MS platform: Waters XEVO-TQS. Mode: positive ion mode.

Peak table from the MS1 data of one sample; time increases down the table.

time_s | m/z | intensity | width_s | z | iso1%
111 | 180.506 | 6.2e6 | 32 | - | -
120 | 686.595 | 6.3e6 | 28 | - | -
161 | 571.322 | 5.9e6 | 32 | - | -
165 | 798.668 | 6.2e6 | 35 | - | -
174 | 798.604 | 6.4e6 | 25 | - | -
177 | 445.808 | 6.1e6 | 19 | - | -
177 | 751.112 | 5.9e6 | 28 | - | -
177 | 388.843 | 5.8e6 | 32 | - | -
180 | 540.343 | 6.4e6 | 32 | - | -
184 | 798.796 | 6.1e6 | 35 | - | -
187 | 540.279 | 5.9e6 | 28 | - | -
190 | 305.572 | 6.4e6 | 76 | - | -
190 | 684.931 | 6.3e6 | 22 | - | -
199 | 429.998 | 5.9e6 | 25 | - | -
206 | 541.879 | 6.4e6 | 44 | - | -
215 | 446.256 | 6.2e6 | 44 | - | -
221 | 759.625 | 6.4e6 | 28 | - | -
221 | 362.857 | 5.9e6 | 35 | - | -
228 | 797.836 | 6.1e6 | 32 | - | -
228 | 758.217 | 5.9e6 | 19 | - | -
228 | 683.331 | 5.9e6 | 38 | - | -
228 | 540.151 | 5.8e6 | 70 | - | -
231 | 684.867 | 6.3e6 | 35 | - | -
231 | 490.419 | 6.0e6 | 16 | - | -
231 | 389.163 | 5.5e6 | 16 | - | -
234 | 684.675 | 5.7e6 | 22 | - | -
234 | 534.455 | 5.6e6 | 25 | - | -
237 | 622.526 | 6.2e6 | 28 | - | -
237 | 684.419 | 5.1e6 | 35 | - | -
240 | 797.964 | 5.8e6 | 22 | - | -
244 | 584.251 | 6.4e6 | 35 | - | -
247 | 757.321 | 5.4e6 | 32 | - | -
253 | 759.113 | 6.2e6 | 79 | - | -
269 | 759.753 | 6.4e6 | 28 | - | -
269 | 569.786 | 5.9e6 | 25 | - | -
278 | 584.315 | 6.4e6 | 44 | - | -
278 | 518.261 | 6.4e6 | 44 | - | -
282 | 389.227 | 5.5e6 | 22 | - | -
285 | 750.984 | 6.1e6 | 51 | - | -
285 | 488.435 | 5.7e6 | 28 | - | -
288 | 540.023 | 6.4e6 | 76 | - | -
301 | 562.041 | 6.0e6 | 28 | - | -
301 | 684.611 | 5.7e6 | 35 | - | -
304 | 430.126 | 6.1e6 | 44 | - | -
316 | 445.552 | 6.1e6 | 22 | - | -
323 | 583.995 | 6.2e6 | 25 | - | -
329 | 583.931 | 6.2e6 | 28 | - | -
329 | 488.051 | 5.7e6 | 22 | - | -
342 | 496.116 | 5.4e6 | 47 | - | -
354 | 268.321 | 5.6e6 | 19 | - | -
364 | 584.315 | 6.3e6 | 35 | - | -
373 | 584.443 | 6.3e6 | 25 | - | -
373 | 798.668 | 6.3e6 | 41 | - | -
386 | 487.987 | 6.2e6 | 28 | - | -
392 | 402.476 | 6.3e6 | 44 | - | -
399 | 760.265 | 6.4e6 | 32 | - | -
402 | 798.924 | 6.1e6 | 35 | - | -
405 | 622.718 | 6.4e6 | 38 | - | -
418 | 760.201 | 6.0e6 | 35 | - | -
433 | 180.698 | 6.2e6 | 13 | - | -
437 | 606.077 | 6.0e6 | 47 | - | -
437 | 387.627 | 6.0e6 | 28 | - | -
437 | 578.810 | 5.7e6 | 41 | - | -
440 | 518.133 | 6.4e6 | 44 | - | -
443 | 760.009 | 6.1e6 | 38 | - | -
443 | 710.981 | 5.9e6 | 16 | - | -
449 | 628.222 | 5.7e6 | 28 | - | -
452 | 684.739 | 6.3e6 | 35 | - | -
452 | 622.974 | 6.3e6 | 25 | - | -
462 | 268.193 | 6.3e6 | 44 | - | -
465 | 357.929 | 5.9e6 | 32 | - | -
468 | 798.668 | 5.9e6 | 47 | - | -
475 | 754.696 | 6.4e6 | 28 | - | -
481 | 578.810 | 6.1e6 | 73 | - | -
481 | 606.012 | 5.9e6 | 22 | - | -
481 | 651.968 | 5.8e6 | 66 | - | -
484 | 754.824 | 6.4e6 | 70 | - | -
484 | 607.805 | 6.1e6 | 73 | - | -
484 | 711.173 | 5.4e6 | 22 | - | -
487 | 561.849 | 6.0e6 | 28 | - | -
490 | 138.839 | 6.3e6 | 41 | - | -
490 | 666.753 | 6.1e6 | 16 | - | -
494 | 357.801 | 6.1e6 | 60 | - | -
503 | 120.790 | 6.4e6 | 47 | - | -
503 | 754.632 | 6.1e6 | 57 | - | -
506 | 652.032 | 6.0e6 | 41 | - | -
506 | 138.967 | 5.2e6 | 25 | - | -
509 | 533.431 | 5.7e6 | 28 | - | -
509 | 623.230 | 5.7e6 | 35 | - | -
513 | 627.966 | 5.8e6 | 57 | - | -
513 | 755.016 | 5.3e6 | 35 | - | -
516 | 605.948 | 6.4e6 | 44 | - | -
516 | 710.853 | 6.1e6 | 38 | - | -
516 | 139.159 | 6.0e6 | 28 | - | -
519 | 578.746 | 6.4e6 | 47 | - | -
519 | 534.711 | 6.4e6 | 73 | - | -
519 | 540.599 | 5.9e6 | 22 | - | -
519 | 517.941 | 5.7e6 | 28 | - | -
519 | 518.453 | 5.4e6 | 25 | - | -
522 | 667.137 | 6.3e6 | 44 | - | -
522 | 495.924 | 6.0e6 | 22 | - | -
522 | 445.488 | 5.8e6 | 35 | - | -
528 | 489.459 | 6.4e6 | 25 | - | -
535 | 666.753 | 6.3e6 | 28 | - | -
535 | 564.217 | 6.1e6 | 19 | - | -
535 | 667.009 | 5.9e6 | 22 | - | -
538 | 357.865 | 6.1e6 | 54 | - | -
544 | 754.696 | 6.0e6 | 22 | - | -
